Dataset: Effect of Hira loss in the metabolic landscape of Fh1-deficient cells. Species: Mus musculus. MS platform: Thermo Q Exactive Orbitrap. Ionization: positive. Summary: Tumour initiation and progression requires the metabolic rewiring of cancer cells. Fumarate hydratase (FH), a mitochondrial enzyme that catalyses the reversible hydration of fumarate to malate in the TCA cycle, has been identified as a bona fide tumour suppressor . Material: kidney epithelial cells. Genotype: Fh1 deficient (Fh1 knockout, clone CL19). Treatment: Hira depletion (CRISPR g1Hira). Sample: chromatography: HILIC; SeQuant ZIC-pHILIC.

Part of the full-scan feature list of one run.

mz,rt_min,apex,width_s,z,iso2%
185.115,16.77,7.6e5,18,-,-
771.783,16.77,7.3e5,6,-,-
663.847,16.77,7.1e5,9,-,-
802.783,16.77,7.1e5,7,-,-
348.989,16.77,6.7e5,16,-,-
634.820,16.77,5.5e5,8,-,-
873.802,16.77,5.4e5,7,-,-
824.765,16.77,5.2e5,6,-,-
274.925,16.77,5.1e5,8,-,-
487.842,16.77,5.0e5,11,-,-
812.302,16.77,4.7e5,9,-,-
740.783,16.77,4.7e5,5,-,-
615.814,16.77,4.7e5,8,-,-
855.764,16.77,4.3e5,5,-,-
561.828,16.77,4.2e5,8,-,-
87.977,16.77,3.2e5,10,-,-
79.646,16.77,2.6e5,9,-,-
758.820,16.79,2.1e6,11,-,-
811.802,16.79,1.6e6,10,-,-
862.811,16.79,1.6e6,13,-,-
169.980,16.79,1.6e6,16,-,-
643.838,16.79,1.5e6,8,-,-
674.837,16.79,1.3e6,13,-,-
764.737,16.79,1.2e6,11,-,-
844.774,16.79,1.2e6,9,-,-
826.739,16.79,1.0e6,10,-,-
705.838,16.79,8.1e5,7,-,-
541.819,16.79,8.0e5,8,-,-
831.810,16.79,7.8e5,9,-,-
875.774,16.79,6.9e5,9,-,-
885.295,16.79,6.5e5,7,2,-
866.760,16.79,5.3e5,6,-,-
539.847,16.79,4.7e5,8,-,-
729.791,16.79,4.5e5,9,-,-
70.315,16.79,3.8e5,11,-,-
528.855,16.79,3.4e5,8,-,-
678.781,16.79,3.2e5,9,-,-
687.800,16.79,3.1e5,11,-,-
579.865,16.79,3.1e5,10,-,-
739.312,16.79,3.1e5,8,-,-
519.838,16.79,2.9e5,7,-,-
655.330,16.79,2.7e5,7,-,-
853.793,16.80,1.9e6,11,1,-
804.757,16.80,1.8e6,10,-,-
842.802,16.80,1.8e6,10,-,-
685.828,16.80,1.6e6,9,1,-
102.974,16.80,1.5e6,13,-,-
623.829,16.80,1.3e6,6,-,-
696.820,16.80,1.2e6,10,-,-
864.784,16.80,1.2e6,9,-,-
895.784,16.80,1.2e6,7,-,-
791.792,16.80,1.1e6,10,-,-
749.802,16.80,1.1e6,8,-,-
833.784,16.80,1.0e6,9,-,-
698.765,16.80,9.7e5,9,-,-
789.820,16.80,9.5e5,9,-,-
581.838,16.80,8.9e5,9,-,-
813.773,16.80,7.3e5,8,-,-
717.331,16.80,5.3e5,8,-,-
645.810,16.80,5.3e5,5,-,-
770.313,16.80,5.2e5,8,-,-
843.303,16.80,5.0e5,9,-,-
603.819,16.80,4.7e5,11,-,-
759.321,16.80,4.6e5,8,-,-
656.802,16.80,4.6e5,9,-,-
79.724,16.80,4.6e5,13,-,-
835.755,16.80,4.6e5,5,-,-
728.321,16.80,4.3e5,9,2,-
605.790,16.80,4.1e5,7,-,-
823.295,16.80,4.0e5,5,2,-
751.775,16.80,3.6e5,9,-,-
709.783,16.80,3.6e5,8,-,-
248.931,16.80,3.4e5,9,-,-
84.911,16.80,3.4e5,10,-,-
865.286,16.80,3.4e5,8,-,-
583.811,16.80,3.3e5,11,-,-
550.837,16.80,3.3e5,10,-,-
85.219,16.80,3.2e5,10,-,-
711.755,16.80,3.0e5,8,-,-
72.758,16.80,2.6e5,10,-,-
354.895,16.82,2.1e6,15,-,-
727.820,16.82,1.5e6,10,1,-
780.801,16.82,1.2e6,11,-,-
742.756,16.82,1.2e6,8,-,-
665.819,16.82,8.6e5,10,-,-
128.963,16.82,8.6e5,10,-,-
464.856,16.82,8.5e5,11,-,-
707.810,16.82,8.1e5,10,-,-
718.801,16.82,6.0e5,11,-,-
292.921,16.82,5.1e5,10,-,-
317.916,16.82,3.6e5,6,-,-
686.331,16.82,3.1e5,10,2,-
781.302,16.82,3.1e5,8,-,-
74.228,16.82,3.0e5,14,-,-
302.905,16.82,2.8e5,9,-,-
234.908,16.84,5.9e5,15,-,-
253.931,16.84,5.6e5,16,-,-
667.791,16.84,5.3e5,9,-,-
128.943,16.84,5.0e5,13,-,-
854.294,16.84,4.8e5,8,2,-
634.851,16.84,4.4e5,13,-,-
442.875,16.84,3.8e5,11,-,-
359.922,16.84,2.6e5,11,-,-
209.972,16.86,1.2e6,18,-,-
147.998,16.86,8.6e5,10,-,-
861.781,16.86,5.0e5,6,-,-
488.869,16.86,4.8e5,14,-,-
746.799,16.86,4.7e5,3,-,-
819.789,16.86,3.7e5,7,-,-
762.766,16.86,2.6e5,15,-,-
863.813,16.86,2.3e5,11,-,-
724.815,16.88,6.2e5,5,-,-
777.797,16.88,5.0e5,5,-,-
850.789,16.88,4.6e5,6,-,-
820.731,16.88,4.0e5,6,-,-
693.815,16.88,4.0e5,8,-,-
735.807,16.88,3.9e5,6,-,-
257.136,16.88,3.7e5,5,-,-
651.824,16.88,3.6e5,6,-,-
766.805,16.88,3.4e5,7,-,-
798.748,16.88,3.2e5,7,-,-
213.939,16.88,2.4e5,14,-,-
568.784,16.90,1.8e6,8,-,-
816.785,16.90,1.4e6,7,-,-
608.802,16.90,1.2e6,7,-,-
754.785,16.90,9.6e5,7,-,-
608.776,16.90,6.9e5,7,-,-
674.748,16.90,6.8e5,7,-,-
794.803,16.90,6.6e5,7,-,-
838.767,16.90,6.2e5,6,-,-
652.766,16.90,6.1e5,7,-,-
736.747,16.90,4.9e5,7,-,-
788.788,16.90,3.4e5,5,-,-
758.730,16.90,2.2e5,5,-,-
648.821,16.92,2.2e6,9,1,10
502.812,16.92,2.0e6,7,-,-
586.820,16.92,1.9e6,7,-,-
670.802,16.92,1.7e6,7,-,-
524.820,16.92,1.7e6,7,-,-
732.802,16.92,1.6e6,9,1,-
228.006,16.92,1.6e6,13,-,-
94.930,16.92,1.4e6,3,-,-
626.839,16.92,1.3e6,8,-,-
330.876,16.92,1.2e6,9,-,-
710.820,16.92,1.1e6,8,-,-
546.802,16.92,1.0e6,9,-,-
692.784,16.92,9.1e5,7,-,-
436.841,16.92,8.8e5,8,-,-
630.785,16.92,8.1e5,7,-,-
374.866,16.92,7.7e5,8,-,-
714.767,16.92,7.2e5,8,-,-
398.846,16.92,4.8e5,7,-,-
128.938,16.92,4.0e5,15,-,-
776.765,16.92,2.8e5,6,-,-
858.774,16.92,2.8e5,3,-,-
464.819,16.92,2.3e5,5,-,-
842.712,16.92,2.2e5,5,-,-
584.758,16.94,7.8e5,7,-,-
748.776,16.94,7.3e5,8,-,-
770.758,16.94,5.0e5,8,-,-
646.758,16.94,4.3e5,7,-,-
668.739,16.94,3.7e5,6,-,-
182.949,16.94,3.5e5,22,-,-
690.721,16.94,3.0e5,6,-,-
624.750,16.94,2.6e5,7,-,-
520.811,16.94,2.1e5,5,-,-
412.822,16.96,2.2e6,8,-,-
79.021,16.96,1.9e6,15,-,-
580.812,16.96,1.6e6,8,-,-
478.794,16.96,1.6e6,8,-,-
518.812,16.96,1.2e6,8,-,-
664.794,16.96,1.1e6,7,-,-
374.892,16.96,1.1e6,9,-,-
458.874,16.96,1.0e6,9,-,-
686.776,16.96,9.2e5,7,-,-
602.794,16.96,8.5e5,7,-,-
642.812,16.96,8.2e5,6,-,-
518.786,16.96,7.2e5,7,-,-
624.776,16.96,6.4e5,6,-,-
726.794,16.96,6.0e5,7,-,-
832.758,16.96,5.8e5,8,-,-
708.758,16.96,5.6e5,7,-,-
618.768,16.96,4.6e5,7,-,-
854.739,16.96,3.8e5,6,-,-
600.731,16.96,3.6e5,7,-,-
498.829,16.96,3.5e5,6,-,-
810.776,16.96,3.5e5,5,-,-
270.900,16.96,3.5e5,8,-,-
582.811,16.96,2.6e5,6,-,-
226.910,16.96,2.4e5,7,-,-
504.837,16.96,2.1e5,7,-,-
412.848,16.98,2.3e6,8,1,14
558.830,16.98,2.0e6,9,1,14
496.830,16.98,1.9e6,9,-,-
434.830,16.98,1.6e6,9,-,-
202.892,16.98,1.4e6,9,-,-
284.876,16.98,1.4e6,8,-,-
456.812,16.98,1.2e6,8,-,-
494.768,16.98,8.5e5,7,-,-
540.794,16.98,7.3e5,7,-,-
534.786,16.98,6.5e5,7,-,-
474.848,16.98,5.9e5,8,-,-
680.768,16.98,5.7e5,7,-,-
472.785,16.98,5.5e5,7,-,-
702.750,16.98,5.0e5,6,-,-
562.776,16.98,5.0e5,7,-,-
534.759,16.98,4.9e5,6,-,-
764.751,16.98,4.5e5,5,-,-
390.866,16.98,4.2e5,12,-,-
346.850,16.98,3.6e5,8,-,-
414.820,16.98,3.6e5,7,-,-
848.732,16.98,3.1e5,7,-,-
556.768,16.98,3.1e5,7,-,-
640.750,16.98,2.9e5,6,-,-
786.732,16.98,2.8e5,6,-,-
496.766,16.98,2.6e5,7,-,-
662.732,16.98,2.6e5,6,-,-
452.815,16.98,2.5e5,6,-,-
578.750,16.98,2.3e5,6,-,-
666.793,16.98,2.2e5,6,-,-
101.071,17.00,2.1e6,9,-,-
322.832,17.00,2.0e6,8,-,-
244.883,17.00,1.3e6,9,-,-
80.954,17.00,1.1e6,13,-,-
388.803,17.00,1.0e6,8,-,-
428.822,17.00,1.0e6,9,-,-
428.796,17.00,9.5e5,7,-,-
574.804,17.00,8.3e5,9,-,-
596.786,17.00,8.2e5,9,-,-
512.804,17.00,7.7e5,8,-,-
450.804,17.00,7.3e5,8,-,-
144.932,17.00,6.0e5,9,-,-
240.886,17.00,5.8e5,10,-,-
324.830,17.00,3.7e5,9,-,-
612.760,17.00,3.2e5,6,-,-
510.741,17.00,3.0e5,7,-,-
696.742,17.00,2.2e5,7,-,-
718.724,17.00,2.1e5,6,-,-
366.821,17.01,1.4e6,9,-,-
284.837,17.01,8.3e5,8,-,-
74.097,17.01,6.9e5,12,-,-
338.805,17.01,3.7e5,8,-,-
590.778,17.01,3.4e5,7,-,-
404.777,17.01,3.3e5,7,-,-
368.819,17.01,3.3e5,7,-,-
444.770,17.01,3.1e5,6,-,-
528.778,17.01,2.7e5,8,-,-
514.803,17.01,2.3e5,7,-,-
780.716,17.01,2.2e5,12,-,-
390.801,17.01,2.2e5,6,-,-
216.868,17.03,2.0e6,9,-,-
243.980,17.03,1.7e6,17,-,-
344.839,17.03,1.1e6,8,-,-
178.873,17.03,1.0e6,9,-,-
122.945,17.03,8.9e5,12,-,-
298.813,17.03,6.9e5,8,-,-
330.864,17.03,5.3e5,8,-,-
218.866,17.03,4.2e5,9,-,-
382.795,17.03,3.9e5,8,-,-
306.883,17.03,3.5e5,9,-,-
444.795,17.03,3.1e5,7,-,-
360.813,17.03,2.9e5,6,-,-
138.919,17.03,2.8e5,13,-,-
576.803,17.03,2.6e5,8,-,-
490.822,17.03,2.6e5,8,-,-
346.838,17.03,2.5e5,8,-,-
164.898,17.03,2.3e5,10,-,-
550.760,17.03,2.1e5,6,-,-
96.928,17.05,1.0e6,10,-,-
325.177,17.05,9.1e5,16,1,-
260.857,17.05,7.7e5,9,-,-
79.990,17.05,4.4e5,13,-,-
98.983,17.05,3.4e5,10,-,-
368.958,17.05,2.2e5,21,-,-
366.961,17.07,6.7e5,19,-,-
364.963,17.07,5.8e5,19,-,-
180.904,17.07,4.8e5,13,-,-
196.878,17.07,2.1e5,9,-,-
124.087,17.11,1.9e6,5,-,-
198.923,17.13,8.4e5,17,-,-
245.978,17.13,2.6e5,17,-,-
251.054,17.15,2.1e6,29,-,-
272.033,17.15,3.7e5,30,-,-
253.052,17.15,2.1e5,13,-,-
421.173,17.17,1.2e6,26,1,8
288.006,17.17,4.8e5,14,-,-
79.021,17.23,2.4e6,9,-,-
232.040,17.23,5.8e5,23,-,-
218.186,17.23,2.5e5,36,-,-
252.048,17.25,2.3e6,29,-,-
74.097,17.27,1.4e6,60,-,-
124.087,17.33,2.4e6,13,-,-
166.097,17.33,2.2e6,131,-,-
184.073,17.33,1.9e6,126,-,-
143.081,17.33,1.8e6,84,-,-
146.980,17.33,1.3e6,105,-,-
189.113,17.33,1.1e6,158,-,-
212.081,17.33,6.5e5,25,-,-
89.107,17.33,5.9e5,57,-,-
72.081,17.33,4.8e5,60,-,-
247.166,17.33,4.2e5,170,-,-
231.133,17.33,3.8e5,168,-,-
165.113,17.33,3.6e5,47,-,-
141.113,17.33,3.5e5,54,-,-
178.122,17.33,3.3e5,45,-,-
213.123,17.33,3.3e5,58,-,-
156.138,17.33,3.1e5,145,-,-
212.115,17.33,2.9e5,13,-,-
125.107,17.33,2.8e5,163,-,-
209.069,17.33,2.7e5,40,-,-
183.078,17.33,2.4e5,125,-,-
139.050,17.33,2.4e5,32,-,-
142.050,17.33,2.1e5,12,-,-
88.076,17.35,1.7e6,9,-,-
461.138,17.41,1.0e6,108,-,-
100.112,17.41,3.0e5,93,-,-
102.128,17.45,1.0e6,33,-,-
226.904,17.47,2.1e5,21,-,-
88.076,17.49,1.7e6,5,-,-
212.078,17.49,3.7e5,24,-,-
90.091,17.50,1.5e6,53,-,-
175.119,17.50,7.3e5,85,-,-
124.087,17.52,1.9e6,8,-,-
275.103,17.52,8.7e5,160,-,-
147.076,17.52,3.4e5,97,-,-
297.159,17.52,2.1e5,15,-,-
212.073,17.56,2.1e5,41,-,-
140.011,17.58,2.7e5,40,-,-
199.180,17.58,2.1e5,47,-,-
236.081,17.60,2.9e5,117,-,-
388.253,17.60,2.7e5,123,-,-
88.076,17.62,1.7e6,8,-,-
706.223,17.66,2.1e5,27,-,-
432.280,17.68,2.2e5,77,-,-
89.071,17.70,3.4e5,118,-,-
156.077,17.70,2.8e5,110,-,-
263.146,17.70,2.5e5,20,-,-
467.146,17.70,2.2e5,39,-,-
212.081,17.72,6.7e5,39,-,-
164.930,17.72,4.8e5,56,-,-
128.082,17.72,3.3e5,148,-,-
161.092,17.72,3.1e5,43,-,-
139.050,17.72,3.1e5,24,-,-
286.201,17.72,2.7e5,169,-,-
81.045,17.72,2.4e5,80,-,-
130.086,17.74,3.1e5,97,-,-
130.050,17.74,2.2e5,89,-,-
617.948,17.74,2.1e5,26,-,-
406.189,17.80,1.7e6,43,1,-
339.620,17.80,1.6e6,43,2,-
397.183,17.80,3.7e5,24,-,-
308.091,17.82,3.0e5,89,-,-
129.066,17.84,3.9e5,173,-,-
96.064,17.84,2.5e5,83,-,-
88.076,17.86,2.0e6,27,-,-
136.112,17.86,1.8e6,155,-,-
257.149,17.86,1.1e6,122,-,-
157.170,17.86,7.3e5,144,-,-
171.149,17.86,6.5e5,172,-,-
291.640,17.86,6.5e5,12,-,-
300.645,17.86,5.9e5,61,-,-
198.124,17.86,4.4e5,158,-,-
157.097,17.86,4.3e5,63,-,-
158.081,17.86,4.0e5,168,-,-
207.124,17.86,4.0e5,75,-,-
174.992,17.86,4.0e5,126,-,-
187.127,17.86,3.5e5,138,-,-
136.062,17.86,3.5e5,134,-,-
126.103,17.86,3.2e5,105,-,-
168.113,17.86,2.7e5,63,-,-
154.086,17.86,2.4e5,15,-,-
99.055,17.86,2.4e5,21,-,-
146.165,17.86,2.3e5,25,-,-
139.015,17.86,2.2e5,48,-,-
98.983,17.88,6.2e5,98,-,-
406.690,17.92,3.9e5,95,-,-
142.097,17.92,2.3e5,19,-,-
111.055,17.96,5.1e5,161,-,-
618.074,18.02,2.4e5,13,-,-
226.107,18.02,2.4e5,128,-,-
300.194,18.04,2.2e5,34,-,-
232.118,18.06,2.4e5,66,-,-
511.733,18.08,2.5e5,27,-,-
212.112,18.14,4.1e5,77,-,-
158.165,18.14,3.0e5,52,-,-
358.049,18.16,3.1e5,139,-,-
122.081,18.16,2.3e5,74,-,-
90.091,18.17,1.3e6,7,-,-
139.050,18.21,2.9e5,19,-,-
88.076,18.27,1.7e6,14,-,-
360.047,18.27,3.0e5,69,-,-
280.162,18.29,2.3e5,26,-,-
98.983,18.31,3.6e5,5,-,-
212.060,18.33,2.5e5,21,-,-
332.185,18.33,2.4e5,79,-,-
102.128,18.35,1.1e6,106,-,-
126.055,18.35,9.2e5,200,-,-
124.087,18.39,1.8e6,112,1,6
482.230,18.39,5.3e5,26,1,-
253.133,18.41,4.0e5,18,-,-
